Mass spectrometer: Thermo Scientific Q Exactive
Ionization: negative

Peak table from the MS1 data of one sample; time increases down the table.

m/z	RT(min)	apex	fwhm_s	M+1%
121.944	9.04	1.9e5	71	-
130.039	9.05	8.8e5	3	-
83.025	9.05	3.7e5	7	-
72.009	9.05	1.1e5	1	-
117.019	9.05	2.8e5	40	-
218.000	9.05	1.9e5	2	-
224.027	9.05	1.6e5	18	-
164.140	9.06	9.1e5	2	-
164.006	9.06	8.5e5	2	-
158.061	9.06	3.3e5	26	12
249.049	9.06	1.2e5	22	-
260.059	9.07	4.3e5	22	-
218.206	9.07	2.2e5	3	-
218.003	9.07	1.1e5	3	-
141.070	9.07	1.1e5	3	-
130.133	9.08	9.3e5	3	-
317.148	9.08	2.2e5	20	19
74.024	9.08	1.4e5	1	-
72.009	9.08	1.2e5	6	-
302.106	9.08	5.3e5	19	-
306.083	9.08	1.2e5	23	-
119.947	9.09	5.4e5	7	-
218.000	9.09	2.4e5	6	-
88.040	9.09	2.1e5	9	-
202.990	9.09	1.1e5	6	-
101.024	9.10	4.9e5	22	-
148.048	9.10	3.2e5	10	-
83.025	9.11	4.3e5	3	-
74.024	9.11	1.7e5	2	-
284.096	9.12	1.5e5	19	-
225.055	9.12	1.1e5	9	-
130.041	9.12	9.2e5	2	-
164.140	9.12	8.3e5	3	-
218.208	9.12	2.2e5	3	-
144.045	9.12	1.7e5	36	-
164.137	9.13	6.3e5	2	-
164.004	9.14	8.3e5	2	-
140.963	9.14	1.1e5	6	-
83.025	9.15	4.1e5	2	-
260.023	9.15	2.0e5	10	25
379.172	9.15	1.1e5	6	-
74.024	9.15	2.5e5	3	-
209.949	9.17	8.2e5	9	11
182.929	9.17	2.7e5	2	-
152.996	9.17	2.0e5	6	-
197.807	9.17	1.7e5	2	-
93.046	9.17	1.7e5	10	-
164.836	9.17	1.6e5	14	-
195.810	9.17	1.4e5	2	-
160.842	9.18	3.9e5	13	-
162.839	9.18	3.6e5	14	-
137.035	9.18	3.1e5	9	-
98.024	9.18	2.8e5	5	-
164.002	9.18	4.0e5	2	-
83.025	9.19	4.4e5	6	-
106.041	9.19	1.8e5	2	-
278.000	9.20	1.6e5	22	-
167.013	9.21	3.0e5	8	-
130.051	9.22	8.9e5	8	8
112.985	9.22	1.5e5	75	-
166.051	9.22	1.1e5	37	-
105.989	9.22	5.9e5	6	-
168.066	9.22	3.1e5	23	-
176.981	9.22	1.2e5	19	-
141.071	9.22	1.2e5	9	-
150.056	9.23	1.3e5	26	-
85.999	9.23	6.2e5	36	-
173.004	9.23	4.7e5	25	-
295.166	9.23	1.2e5	18	-
271.047	9.24	2.2e5	12	11
180.981	9.24	1.5e5	7	-
164.003	9.24	5.2e5	2	-
224.165	9.24	4.6e5	19	-
250.981	9.24	1.5e5	22	-
165.022	9.24	1.4e5	12	-
356.171	9.24	1.0e5	23	-
156.990	9.25	6.2e5	69	-
138.019	9.25	4.7e5	4	-
215.103	9.25	3.1e5	10	-
124.984	9.25	2.6e5	24	-
350.084	9.25	1.9e5	8	-
175.001	9.25	1.8e5	25	-
140.963	9.25	1.2e5	10	-
74.024	9.25	6.3e5	7	-
200.023	9.25	2.4e5	25	-
164.006	9.26	4.2e5	3	-
250.111	9.27	7.4e5	10	11
115.040	9.27	4.5e5	37	-
215.065	9.27	2.2e5	8	-
196.994	9.27	1.6e5	22	-
183.037	9.27	1.1e5	24	-
221.030	9.27	1.0e5	11	-
203.023	9.28	3.6e5	34	-
202.025	9.28	2.8e5	27	-
172.957	9.28	2.4e5	24	-
154.947	9.28	1.4e5	22	-
336.148	9.28	1.3e5	9	-
119.947	9.28	4.9e5	6	-
164.139	9.28	4.0e5	4	10
139.984	9.28	1.8e5	15	-
87.020	9.28	1.7e5	12	-
343.172	9.28	1.1e5	8	-
83.025	9.29	5.1e5	14	-
286.088	9.29	1.5e5	12	-
100.004	9.29	1.3e5	83	-
141.070	9.29	1.2e5	7	-
95.025	9.29	1.1e5	84	-
105.989	9.29	5.6e5	1	-
120.016	9.29	1.6e5	17	-
215.014	9.29	1.6e5	12	-
74.024	9.30	5.4e5	4	-
272.099	9.30	3.0e5	14	-
269.126	9.30	1.5e5	9	-
217.003	9.30	3.2e5	32	-
322.114	9.30	1.5e5	13	-
190.035	9.31	2.3e5	11	-
196.025	9.31	1.2e5	21	-
173.009	9.32	2.5e5	21	-
199.055	9.32	2.0e5	10	-
321.130	9.32	1.6e5	11	-
71.013	9.32	1.3e5	40	-
142.998	9.32	3.4e5	27	-
77.015	9.32	1.2e5	9	-
334.093	9.33	2.3e5	7	-
111.009	9.33	1.5e5	37	-
147.030	9.33	1.2e5	16	-
322.069	9.33	3.8e5	10	-
226.012	9.33	3.0e5	5	-
102.019	9.33	2.9e5	7	-
164.139	9.33	2.8e5	8	-
191.019	9.33	2.5e5	34	-
177.040	9.33	1.4e5	9	-
142.998	9.34	3.1e5	5	-
203.103	9.34	1.9e5	6	-
253.031	9.34	1.6e5	28	-
244.130	9.34	1.2e5	9	-
129.039	9.34	4.9e5	7	-
112.988	9.34	1.1e5	11	-
175.024	9.36	9.0e5	10	-
88.004	9.36	2.6e5	10	-
250.068	9.36	2.2e5	8	-
215.067	9.36	1.9e5	7	-
217.083	9.36	1.4e5	8	-
196.061	9.36	7.0e5	9	-
254.015	9.36	6.3e5	52	-
173.082	9.36	5.5e5	7	9
139.051	9.36	2.3e5	6	-
145.025	9.36	1.8e5	7	-
313.086	9.36	1.7e5	6	-
497.171	9.36	1.6e5	7	-
286.141	9.36	1.3e5	7	-
206.049	9.36	1.2e5	5	-
238.089	9.36	1.2e5	4	-
333.043	9.36	1.1e5	7	-
147.045	9.37	7.9e5	3	-
261.028	9.37	5.6e5	6	-
344.098	9.37	4.8e5	7	-
158.020	9.37	3.8e5	7	-
317.048	9.37	3.4e5	7	-
98.024	9.37	3.3e5	16	-
295.050	9.37	3.2e5	10	-
181.029	9.37	2.3e5	8	21
158.939	9.37	2.0e5	10	-
259.120	9.37	1.9e5	7	-
294.094	9.37	1.8e5	7	-
319.094	9.37	1.7e5	7	-
203.067	9.37	1.7e5	7	-
675.095	9.37	1.4e5	4	-
114.019	9.37	1.1e5	21	-
221.066	9.37	4.5e5	7	-
196.072	9.37	3.9e5	8	-
306.040	9.37	2.8e5	7	-
475.189	9.37	1.7e5	5	-
206.030	9.37	1.4e5	7	-
197.082	9.37	1.3e5	6	-
454.197	9.37	1.3e5	5	-
527.133	9.37	1.1e5	7	-
144.030	9.38	8.9e5	10	7
287.034	9.38	5.2e5	7	-
87.009	9.38	2.7e5	38	-
105.019	9.38	2.6e5	8	-
183.988	9.38	1.2e5	6	-
201.113	9.38	1.1e5	8	-
279.094	9.38	3.1e5	8	-
99.045	9.38	2.8e5	5	-
103.003	9.38	1.6e5	25	-
145.061	9.38	1.2e5	7	-
126.019	9.39	3.8e5	10	-
122.033	9.39	1.9e5	361	-
108.029	9.39	1.4e5	8	-
127.076	9.39	1.3e5	11	-
173.093	9.39	4.6e5	9	8
217.102	9.39	2.1e5	7	-
575.142	9.39	1.4e5	6	-
259.073	9.39	1.3e5	8	-
309.109	9.39	1.1e5	7	-
436.969	9.39	1.1e5	4	-
350.109	9.40	3.6e5	9	-
171.066	9.40	2.0e5	8	-
306.048	9.40	1.9e5	7	-
342.083	9.40	1.3e5	7	-
135.030	9.41	3.8e5	40	-
87.045	9.41	2.8e5	23	-
112.040	9.41	1.9e5	14	-
195.811	9.41	1.1e5	11	-
165.019	9.41	7.3e5	8	-
99.926	9.41	1.6e5	12	-
197.808	9.41	1.4e5	9	-
131.035	9.41	1.3e5	10	-
199.969	9.42	8.1e5	9	-
187.097	9.42	2.5e5	8	-
227.067	9.42	1.0e5	9	-
297.046	9.42	1.0e5	11	-
132.900	9.45	2.6e5	10	-
117.928	9.45	1.4e5	11	-
92.928	9.45	3.3e5	2	-
157.087	9.45	1.2e5	234	-
135.894	9.46	5.4e5	12	-
155.865	9.46	1.7e5	9	-
145.050	9.47	2.6e5	12	-
157.123	9.48	5.6e5	313	-
85.999	9.48	4.8e5	6	-
101.061	9.48	4.1e5	36	-
92.928	9.48	3.5e5	1	-
153.868	9.48	2.2e5	16	-
137.892	9.48	1.9e5	10	-
170.079	9.48	1.7e5	24	-
74.024	9.48	1.4e5	2	-
113.060	9.48	1.2e5	34	-
142.998	9.48	2.4e5	33	-
194.905	9.49	1.9e5	9	-
152.035	9.49	1.2e5	190	-
94.925	9.49	2.8e5	4	-
124.984	9.49	1.7e5	32	-
131.043	9.50	2.6e5	17	-
357.109	9.50	2.2e5	10	23
228.064	9.50	1.7e5	32	-
283.264	9.50	4.2e5	183	28
76.970	9.51	2.1e5	19	-
73.029	9.51	4.8e5	5	-
115.076	9.51	3.8e5	39	-
94.925	9.52	3.4e5	2	-
242.078	9.53	5.3e5	21	-
129.092	9.53	2.4e5	218	-
227.201	9.53	1.2e5	36	-
373.172	9.53	1.1e5	11	-
89.024	9.53	7.5e5	1	-
267.090	9.53	1.6e5	53	-
92.928	9.54	5.5e5	4	-
156.001	9.55	1.4e5	39	-
74.024	9.55	1.2e5	3	-
121.014	9.55	1.0e5	26	-
213.093	9.56	2.1e5	25	-
111.020	9.56	1.6e5	6	-
261.181	9.56	7.2e5	16	-
268.122	9.56	4.2e5	22	-
190.043	9.56	1.9e5	18	-
106.041	9.56	1.7e5	1	-
166.064	9.56	1.7e5	17	-
278.054	9.56	1.2e5	12	-
173.004	9.57	5.7e5	31	-
143.107	9.57	4.4e5	139	-
175.001	9.57	2.4e5	28	-
265.075	9.57	2.2e5	59	-
329.152	9.57	1.7e5	36	-
284.167	9.57	1.5e5	14	-
94.925	9.58	3.8e5	5	-
131.139	9.58	2.2e5	1	-
173.056	9.58	4.0e5	11	-
262.185	9.59	1.1e5	16	-
89.024	9.60	6.5e5	4	-
81.045	9.61	1.2e5	6	-
255.233	9.62	7.3e5	204	-
92.928	9.62	5.9e5	6	-
182.930	9.62	4.2e5	24	-
171.102	9.62	1.4e5	249	-
155.911	9.62	1.0e5	16	-
188.046	9.63	6.0e5	21	-
250.111	9.63	2.0e5	17	-
223.028	9.63	1.1e5	17	-
221.990	9.63	8.1e5	18	-
131.138	9.63	2.7e5	18	-
236.105	9.63	1.2e5	45	-
343.054	9.64	7.9e5	17	13
379.030	9.64	1.1e5	12	-
208.934	9.64	2.7e5	29	-
210.931	9.64	1.1e5	28	-
132.093	9.65	5.5e5	31	-
87.045	9.65	2.9e5	33	-
74.024	9.65	1.2e5	6	-
96.960	9.66	1.5e5	33	-
115.040	9.66	4.3e5	11	-
116.928	9.66	4.2e5	2	-
81.046	9.66	1.3e5	11	-
96.961	9.67	1.3e5	3	-
119.947	9.68	4.9e5	15	-
116.928	9.68	4.0e5	2	-
171.139	9.68	3.0e5	305	-
184.927	9.69	1.9e5	23	-
94.925	9.70	3.5e5	2	-
92.928	9.71	5.4e5	14	-
115.076	9.72	3.1e5	1	-
76.970	9.72	1.5e5	3	-
160.841	9.73	1.3e5	14	-
94.925	9.74	3.5e5	2	-
96.970	9.74	2.6e5	26	-
89.024	9.75	6.8e5	33	-
130.042	9.75	5.6e5	3	-
74.024	9.75	1.2e5	8	-
76.970	9.76	1.6e5	24	-
116.972	9.76	2.5e5	22	-
162.839	9.76	1.2e5	17	-
94.925	9.77	3.6e5	2	-
121.944	9.78	2.1e5	25	-
235.072	9.78	1.3e5	31	-
221.066	9.78	3.2e5	1	-
83.025	9.79	3.5e5	4	-
167.021	9.79	2.1e5	10	-
256.236	9.79	1.3e5	181	-
115.076	9.80	3.5e5	9	-
131.139	9.80	1.3e5	7	-
119.947	9.81	5.1e5	13	-
96.045	9.82	1.9e5	5	-
200.019	9.82	1.5e5	8	-
159.066	9.83	1.2e5	21	-
94.925	9.84	3.5e5	2	-
73.029	9.85	5.4e5	118	-
96.045	9.85	2.5e5	2	-
350.109	9.86	3.5e5	14	16
96.970	9.86	2.1e5	11	-
164.058	9.89	2.1e5	25	-
79.957	9.90	3.8e5	2	-
115.076	9.90	3.5e5	10	-
235.953	9.90	1.5e5	35	-
328.962	9.91	1.5e5	6	-
87.009	9.92	1.7e5	11	-
183.963	9.92	1.4e5	9	-
181.966	9.92	4.3e5	11	-
115.040	9.93	4.2e5	21	8
418.000	9.93	1.9e5	7	-
74.024	9.93	1.1e5	3	-
86.025	9.94	1.2e5	99	-
74.024	9.96	1.2e5	1	-
128.071	9.97	2.1e5	33	-
272.999	9.97	1.4e5	15	-
521.032	9.97	2.2e5	8	8
123.962	9.99	6.4e5	3	-
101.061	9.99	3.8e5	22	-
131.041	9.99	1.3e5	7	-
286.978	9.99	1.1e5	33	-
116.035	9.99	2.7e5	13	-
624.065	9.99	1.2e5	8	-
119.035	9.99	1.1e5	5	-
124.051	10.00	7.6e5	3	-
187.003	10.01	1.9e5	46	-
138.019	10.02	4.5e5	4	-
131.043	10.04	1.4e5	3	-
123.963	10.04	8.5e5	4	-
499.050	10.05	2.4e5	10	-
282.084	10.05	5.3e5	41	-
83.025	10.05	4.1e5	3	-
199.170	10.05	2.2e5	205	-
106.981	10.05	1.5e5	38	-
74.024	10.05	1.2e5	6	-
277.083	10.06	2.2e5	20	-
150.023	10.06	1.6e5	18	-
125.007	10.06	5.2e5	33	-
115.076	10.06	3.4e5	5	-
128.071	10.06	1.9e5	3	-
251.017	10.07	2.1e5	19	-
87.009	10.07	1.6e5	5	-
138.019	10.08	4.8e5	5	-
126.011	10.08	3.9e5	33	-
125.004	10.08	2.4e5	31	-
141.038	10.10	1.5e5	17	-
185.028	10.10	1.1e5	10	-
105.989	10.12	3.8e5	17	-
94.030	10.12	1.7e5	21	-
182.009	10.12	1.3e5	18	-
119.976	10.12	5.6e5	6	-
147.045	10.13	1.1e5	29	-
81.953	10.13	1.2e5	33	-
76.970	10.14	1.2e5	7	-
123.962	10.15	7.6e5	6	4
124.053	10.15	2.7e5	2	-
247.166	10.16	4.5e5	15	-
83.025	10.17	3.7e5	3	-
105.989	10.20	4.7e5	3	-
129.056	10.20	3.4e5	366	-
116.071	10.20	2.3e5	88	-
134.047	10.21	6.5e5	95	-
131.043	10.22	1.1e5	7	-
87.045	10.24	2.6e5	67	-
124.052	10.28	6.3e5	2	-
123.964	10.28	6.2e5	7	-
115.076	10.29	3.4e5	142	-
356.171	10.29	1.4e5	81	-
256.059	10.31	1.3e5	50	-
142.998	10.31	1.1e5	5	-
123.963	10.34	5.9e5	4	-
